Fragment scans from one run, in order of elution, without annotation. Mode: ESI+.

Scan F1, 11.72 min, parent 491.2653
215.1284:13;
491.2647:999

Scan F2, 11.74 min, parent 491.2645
89.0601:6;
215.1275:20;
491.2645:999

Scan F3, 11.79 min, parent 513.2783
89.0600:8;
215.1292:19;
513.2779:999

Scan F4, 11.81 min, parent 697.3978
679.3865:48;
695.3600:132;
697.3980:999

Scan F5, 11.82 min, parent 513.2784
89.0601:10;
215.1281:20;
513.2784:999

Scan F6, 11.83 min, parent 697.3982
679.3886:67;
680.3908:17;
695.3618:110;
697.3982:999

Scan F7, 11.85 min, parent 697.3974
679.3874:52;
680.3895:20;
695.3607:135;
697.3979:999

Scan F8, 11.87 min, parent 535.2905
215.1280:14;
535.2906:999

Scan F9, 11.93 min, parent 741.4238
723.4123:72;
724.4154:27;
739.3877:158;
741.4238:999

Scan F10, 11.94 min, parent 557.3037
215.1284:28;
557.3030:999

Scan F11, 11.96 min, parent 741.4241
199.1333:24;
723.4141:77;
739.3870:167;
741.4235:999

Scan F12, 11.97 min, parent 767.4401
199.1340:8;
767.4400:999

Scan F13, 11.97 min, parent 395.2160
199.1335:56;
395.2151:999

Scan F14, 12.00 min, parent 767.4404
199.1325:8;
765.4382:6;
767.4406:999

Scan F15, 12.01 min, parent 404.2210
199.1340:160;
395.2165:71;
395.7154:35;
404.2212:999

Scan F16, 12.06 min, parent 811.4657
811.4661:999

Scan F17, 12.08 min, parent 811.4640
809.4495:12;
811.4640:999

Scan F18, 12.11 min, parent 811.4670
199.1328:14;
809.4496:13;
811.4655:999

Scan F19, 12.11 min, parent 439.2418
89.0596:12;
109.1010:13;
199.1331:51;
439.2407:999

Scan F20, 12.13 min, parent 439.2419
133.0864:9;
199.1335:55;
200.1383:9;
439.2416:999

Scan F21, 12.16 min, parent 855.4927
199.1328:10;
853.4769:29;
855.4925:999

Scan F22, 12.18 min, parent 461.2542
199.1336:37;
461.2538:999

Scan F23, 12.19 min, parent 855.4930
199.1335:14;
853.4774:29;
855.4921:999

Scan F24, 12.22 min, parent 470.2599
199.1328:160;
200.1363:30;
439.2401:59;
447.2249:24;
461.2527:35;
468.2555:38;
470.2590:999

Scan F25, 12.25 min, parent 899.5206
897.5015:47;
899.5195:999

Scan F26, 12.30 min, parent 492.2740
89.0596:45;
199.1333:227;
215.1271:26;
483.2676:50;
489.7530:30;
490.2747:77;
492.2723:999

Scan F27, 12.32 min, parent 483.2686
89.0601:21;
133.0867:17;
199.1337:90;
253.0842:417;
254.0868:64;
481.7660:20;
483.2669:999

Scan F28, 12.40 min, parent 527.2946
199.1332:62;
275.0676:37;
524.7866:29;
525.2809:59;
525.7858:41;
527.2941:999

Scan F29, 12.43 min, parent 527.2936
199.1334:72;
524.7859:18;
525.2855:27;
525.7892:28;
527.2936:999

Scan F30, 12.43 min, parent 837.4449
837.4459:999

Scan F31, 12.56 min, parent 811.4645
811.4639:999

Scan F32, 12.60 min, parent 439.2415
89.0600:22;
437.2280:27;
439.2407:999

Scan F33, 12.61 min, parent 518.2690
89.0603:22;
114.0680:34;
133.0863:22;
199.1328:20;
201.1119:77;
202.1178:20;
215.1281:34;
518.2698:999

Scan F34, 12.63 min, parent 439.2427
89.0600:73;
133.0856:69;
135.0911:131;
199.1344:40;
243.1595:115;
439.2412:999

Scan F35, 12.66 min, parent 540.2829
114.0678:35;
133.0858:27;
199.1330:27;
201.1116:61;
215.1276:50;
540.2823:999

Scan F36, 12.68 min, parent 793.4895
791.4410:55;
793.4926:999

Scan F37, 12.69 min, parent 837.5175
507.2795:16;
579.2979:25;
835.4648:25;
837.5178:999

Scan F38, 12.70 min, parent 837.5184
507.2784:17;
579.2993:24;
835.4655:35;
837.5185:999

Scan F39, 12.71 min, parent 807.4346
805.4599:8;
807.4352:999

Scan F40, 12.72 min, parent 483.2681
89.0604:30;
133.0866:34;
135.0919:31;
199.1340:28;
243.1592:39;
481.2521:66;
481.7531:54;
483.2678:999

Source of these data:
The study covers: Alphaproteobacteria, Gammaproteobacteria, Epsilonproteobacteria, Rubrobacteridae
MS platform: maXis
Material: bacterial cells
Method: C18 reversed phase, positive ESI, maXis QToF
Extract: acetone extract of biomass
Data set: A metabolomics toolbox to assess and compare the metabolic potential of unexplored recalcitrant bacteria
